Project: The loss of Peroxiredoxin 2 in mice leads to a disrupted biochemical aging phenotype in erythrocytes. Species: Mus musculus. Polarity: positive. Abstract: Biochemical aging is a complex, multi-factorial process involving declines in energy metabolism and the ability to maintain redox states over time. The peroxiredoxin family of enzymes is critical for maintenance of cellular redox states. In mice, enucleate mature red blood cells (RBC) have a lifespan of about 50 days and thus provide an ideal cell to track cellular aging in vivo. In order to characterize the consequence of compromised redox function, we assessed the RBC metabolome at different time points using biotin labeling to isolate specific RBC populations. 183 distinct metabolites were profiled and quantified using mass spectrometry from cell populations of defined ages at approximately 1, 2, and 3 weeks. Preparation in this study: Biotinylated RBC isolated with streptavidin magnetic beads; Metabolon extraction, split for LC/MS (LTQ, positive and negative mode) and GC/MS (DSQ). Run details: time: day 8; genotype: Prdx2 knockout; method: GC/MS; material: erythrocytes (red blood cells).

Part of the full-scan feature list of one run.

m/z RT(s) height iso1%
250.0 182 7.6e4 -
283.0 183 7.2e4 -
203.3 183 5.9e4 -
202.6 183 1.7e5 -
209.1 183 1.2e5 -
214.9 183 1.1e5 -
202.0 183 8.2e4 -
210.1 183 6.9e4 -
241.6 184 2.4e5 -
185.1 184 1.7e5 -
180.0 184 6.2e4 -
128.6 185 7.7e4 -
176.3 186 1.3e5 -
205.8 186 7.7e4 -
66.1 186 2.3e5 -
165.9 186 8.4e4 -
118.0 187 6.6e4 -
159.4 187 6.5e4 -
127.6 187 6.2e4 -
159.1 187 1.4e5 -
142.0 187 8.8e4 -
114.7 187 8.5e4 -
183.4 187 6.0e4 -
185.4 188 1.2e5 -
205.5 188 6.4e4 -
241.6 188 1.1e5 -
152.1 188 2.1e5 -
150.2 188 1.6e5 -
135.0 188 1.1e5 -
195.1 188 1.1e5 -
137.1 189 8.0e4 -
257.4 189 1.4e5 -
169.8 189 1.0e5 -
83.1 190 8.4e4 -
98.3 190 1.2e5 -
134.4 190 7.4e4 -
155.9 191 1.8e5 -
151.0 191 1.6e5 -
139.0 191 1.6e5 -
130.3 191 1.1e5 -
81.1 191 1.0e5 -
138.1 191 7.5e4 -
184.1 191 7.0e4 -
144.2 191 6.7e4 -
117.1 191 2.3e5 -
79.0 191 2.2e5 -
137.0 191 2.1e5 -
115.0 191 2.1e5 -
87.0 191 2.0e5 -
67.1 191 1.8e5 -
145.1 191 1.6e5 -
95.0 191 1.4e5 -
68.3 191 1.1e5 -
107.0 191 9.4e4 -
92.1 191 9.0e4 -
134.0 191 8.9e4 -
129.4 191 6.0e4 -
65.3 191 1.8e5 -
186.8 191 1.3e5 -
88.1 191 1.8e5 -
60.1 191 1.7e5 -
282.2 193 8.2e4 -
256.9 193 7.4e4 -
145.3 194 5.9e4 -
119.7 195 1.1e5 -
96.1 195 9.1e4 -
145.7 195 8.1e4 -
52.0 195 6.9e4 -
97.1 196 1.4e5 -
187.3 196 1.4e5 -
99.7 196 1.4e5 -
85.7 196 7.4e4 -
280.8 197 1.9e5 -
133.0 197 1.8e5 -
93.1 197 2.5e5 -
117.1 197 2.0e5 -
150.6 197 1.5e5 -
146.4 197 1.3e5 -
119.2 197 9.5e4 -
62.7 197 7.9e4 -
152.9 197 1.8e5 18
83.1 197 1.1e5 -
150.1 197 9.9e4 -
158.1 197 9.4e4 -
143.1 197 8.4e4 -
61.1 198 8.1e4 -
257.3 198 6.4e4 -
115.1 198 9.7e4 -
116.8 198 8.0e4 -
208.1 198 2.0e5 -
209.2 198 1.3e5 -
206.2 198 1.1e5 -
103.9 198 7.0e4 -
101.1 198 6.9e4 -
88.2 199 1.5e5 -
196.1 199 1.2e5 -
205.0 199 8.0e4 -
267.1 199 6.1e4 -
66.9 199 5.9e4 -
187.5 201 1.2e5 -
282.2 201 1.0e5 -
99.1 201 6.9e4 -
209.2 201 8.8e4 -
280.7 202 1.4e5 -
51.1 202 1.1e5 -
113.2 202 7.2e4 -
52.2 202 2.3e5 -
189.1 202 1.9e5 -
133.1 202 1.8e5 -
130.2 202 1.8e5 -
145.6 202 1.8e5 -
66.9 202 1.2e5 -
63.3 202 7.9e4 -
112.9 203 1.2e5 -
283.1 203 9.5e4 -
119.3 203 9.3e4 -
52.9 203 7.5e4 -
221.2 203 6.4e4 -
67.7 203 6.1e4 -
206.3 203 1.5e5 -
200.2 203 1.0e5 -
171.2 203 8.4e4 -
50.5 203 7.7e4 -
84.1 203 1.5e5 -
85.0 204 1.4e5 -
141.3 204 1.3e5 -
99.1 204 1.2e5 -
67.1 205 1.8e5 -
53.1 205 1.4e5 -
114.0 205 1.3e5 -
237.1 205 1.2e5 -
88.1 205 6.8e4 -
64.9 205 1.2e5 -
156.5 205 9.6e4 -
98.3 205 9.3e4 -
65.6 205 6.9e4 -
205.8 205 6.9e4 -
241.1 205 7.4e4 -
267.2 206 2.0e5 17
194.2 206 8.5e4 -
265.0 206 6.1e4 -
133.3 206 8.5e4 -
128.9 207 2.0e5 -
66.0 207 9.7e4 -
128.0 207 7.7e4 -
114.1 207 7.0e4 -
85.5 207 8.1e4 -
191.8 208 2.3e5 -
194.4 208 6.0e4 -
280.6 208 7.4e4 -
266.9 209 1.0e5 -
96.2 209 9.2e4 -
187.6 210 2.3e5 -
98.0 210 1.9e5 -
158.1 210 2.3e5 19
171.0 210 2.3e5 -
132.1 210 2.1e5 -
128.2 210 1.4e5 -
169.9 210 1.3e5 -
97.1 210 9.2e4 -
80.5 210 8.8e4 -
65.6 210 8.5e4 -
119.1 210 7.1e4 -
103.1 210 1.4e5 -
118.2 210 1.2e5 -
237.8 210 8.0e4 -
111.3 211 1.5e5 -
237.1 211 1.1e5 -
67.3 211 1.0e5 -
66.1 211 9.3e4 -
52.1 211 1.1e5 -
50.5 211 7.1e4 -
206.1 211 6.3e4 -
63.0 212 9.7e4 -
178.1 212 1.9e5 -
165.1 212 1.6e5 -
164.1 212 1.5e5 -
150.3 212 1.1e5 -
152.0 212 7.3e4 -
120.2 213 1.5e5 -
160.0 213 1.1e5 -
186.1 213 1.1e5 -
204.7 213 7.4e4 -
170.3 213 2.3e5 -
155.0 213 1.3e5 -
154.0 213 9.3e4 -
62.4 213 6.2e4 -
129.1 214 2.2e5 -
126.2 214 1.4e5 -
139.4 214 1.4e5 -
96.1 214 1.4e5 -
52.6 214 1.4e5 -
112.1 214 1.1e5 -
88.1 214 1.1e5 -
82.1 214 1.1e5 -
117.1 214 1.1e5 -
132.3 214 9.1e4 -
67.2 214 8.7e4 -
153.0 214 7.8e4 -
97.0 214 7.5e4 -
135.1 214 5.9e4 -
140.2 214 2.5e5 -
53.1 214 2.2e5 -
174.3 214 1.5e5 -
127.1 214 1.3e5 -
97.3 214 1.3e5 -
83.1 214 9.9e4 -
81.1 214 9.0e4 -
52.1 214 7.7e4 -
133.3 214 7.5e4 -
189.0 214 7.4e4 -
267.1 215 7.5e4 -
91.2 215 7.2e4 -
60.0 216 6.8e4 -
282.1 216 7.8e4 -
187.1 216 8.8e4 -
194.1 216 7.2e4 -
96.0 217 9.7e4 -
66.0 217 8.9e4 -
221.3 217 5.9e4 -
50.8 217 7.2e4 -
194.2 218 6.4e4 -
104.3 218 9.5e4 -
105.1 218 2.0e5 -
119.5 218 1.2e5 -
78.1 218 7.2e4 -
96.3 218 7.2e4 -
143.2 219 6.1e4 -
50.4 219 7.4e4 -
85.2 219 8.9e4 -
53.1 219 6.4e4 -
84.1 219 6.3e4 -
56.1 220 2.5e5 -
70.0 220 2.4e5 -
145.2 220 1.5e5 -
54.0 220 1.1e5 -
70.8 220 1.6e5 -
54.6 220 9.8e4 -
142.1 220 6.5e4 -
57.1 221 2.3e5 -
100.1 221 2.1e5 -
115.3 221 1.3e5 -
173.2 221 1.2e5 -
102.0 221 1.1e5 -
98.1 221 7.6e4 -
157.2 221 7.0e4 -
149.2 221 6.4e4 -
190.0 221 6.4e4 -
170.2 221 8.9e4 -
194.0 222 6.2e4 -
120.1 222 2.2e5 -
249.1 222 1.7e5 23
266.4 222 1.1e5 -
95.9 222 9.3e4 -
51.2 222 6.7e4 -
265.0 222 2.5e5 -
193.1 222 1.8e5 -
279.8 222 1.5e5 -
209.1 222 1.3e5 -
52.1 222 7.1e4 -
131.9 223 1.0e5 -
208.2 223 2.2e5 -
119.0 223 1.9e5 -
146.3 223 1.5e5 -
173.1 223 1.2e5 -
203.9 223 1.1e5 -
105.1 223 9.0e4 -
101.2 223 8.2e4 -
66.0 223 8.1e4 -
225.2 223 6.9e4 17
129.7 223 6.1e4 -
88.3 223 6.1e4 -
67.0 223 6.0e4 -
218.4 223 2.2e5 -
117.1 223 2.2e5 -
148.1 223 2.1e5 -
103.1 223 1.5e5 -
149.1 223 1.1e5 -
95.2 223 1.1e5 -
85.0 223 1.1e5 -
247.2 223 7.6e4 -
83.2 223 7.4e4 -
204.3 223 7.1e4 -
116.2 223 6.6e4 -
118.1 223 6.6e4 -
187.4 223 6.6e4 -
143.3 224 7.1e4 -
267.1 224 6.0e4 -
77.9 224 8.0e4 -
100.0 225 1.1e5 -
66.3 225 1.0e5 -
280.4 225 6.8e4 -
96.1 225 9.0e4 -
146.2 226 7.6e4 -
205.0 226 8.2e4 -
103.1 226 8.5e4 -
126.0 226 8.0e4 -
105.0 227 1.3e5 -
283.2 227 7.5e4 -
63.0 227 6.0e4 -
50.5 227 6.9e4 -
71.7 227 9.7e4 -
68.2 227 6.6e4 -
145.8 227 6.5e4 -
141.0 227 6.1e4 -
145.1 228 6.8e4 -
118.9 229 6.1e4 -
158.1 230 6.6e4 -
116.0 230 1.5e5 -
265.1 230 8.3e4 -
187.5 231 7.8e4 -
117.1 231 6.2e4 -
149.2 231 7.0e4 -
142.2 232 7.5e4 -
146.6 232 1.6e5 -
279.7 232 7.1e4 -
133.1 232 1.3e5 18
267.1 233 6.2e4 -
97.0 233 1.5e5 -
170.1 233 1.0e5 -
55.2 233 2.5e5 -
182.4 233 2.3e5 -
51.0 233 1.5e5 -
99.3 233 1.5e5 -
184.0 233 1.4e5 -
50.3 233 8.9e4 -
168.1 233 8.5e4 -
96.1 233 8.2e4 -
97.9 233 7.8e4 -
153.7 233 7.7e4 -
181.0 233 6.7e4 -
114.0 233 1.7e5 -
113.1 233 1.5e5 -
106.1 233 9.4e4 -
154.2 233 8.4e4 -
51.9 233 8.2e4 -
181.7 233 7.2e4 -
66.1 234 1.0e5 -
67.9 234 7.4e4 -
149.0 234 7.1e4 -
193.1 234 1.0e5 -
125.2 234 9.8e4 -
282.2 234 1.1e5 -
146.0 234 8.3e4 -
119.2 234 1.1e5 -
104.1 234 8.1e4 -
283.1 234 7.7e4 -
120.1 235 2.2e5 14
63.1 235 7.3e4 -
131.1 235 6.1e4 -
265.2 235 6.0e4 -
119.8 235 1.4e5 -
189.3 236 7.2e4 -
248.1 237 6.7e4 -
187.8 237 1.4e5 -
52.2 238 7.6e4 -
172.1 238 6.8e4 13
157.2 238 1.8e5 -
209.2 238 8.9e4 -
208.0 238 1.3e5 -
146.0 238 6.9e4 -
193.1 240 1.1e5 -
280.8 240 1.1e5 -
206.3 240 1.0e5 -
100.2 240 6.9e4 -
133.0 241 1.3e5 16
209.1 241 9.0e4 -
66.3 241 6.3e4 -
98.1 242 2.1e5 -
57.2 242 1.8e5 -
96.1 242 1.2e5 -
68.1 242 1.0e5 -
51.1 242 7.1e4 -
141.3 242 6.4e4 -
71.1 242 2.5e5 -
124.0 242 2.0e5 -
55.1 242 2.0e5 -
54.1 242 1.5e5 -
85.1 242 1.2e5 -
53.0 242 1.1e5 -
84.1 242 1.0e5 -
113.1 242 8.3e4 -
112.1 242 1.1e5 -
120.3 242 8.8e4 -
82.2 242 7.2e4 -
67.2 242 6.5e4 -
156.0 242 5.9e4 -
87.1 243 9.3e4 -
206.0 243 6.0e4 -
105.1 245 9.1e4 -
316.1 245 2.5e5 -
265.2 245 2.4e5 -
70.1 245 2.4e5 -
191.1 245 2.2e5 -
115.0 245 2.2e5 -
66.1 245 2.0e5 -
116.0 245 1.9e5 -
144.1 245 1.9e5 -
178.0 245 1.8e5 14
250.3 245 1.6e5 16
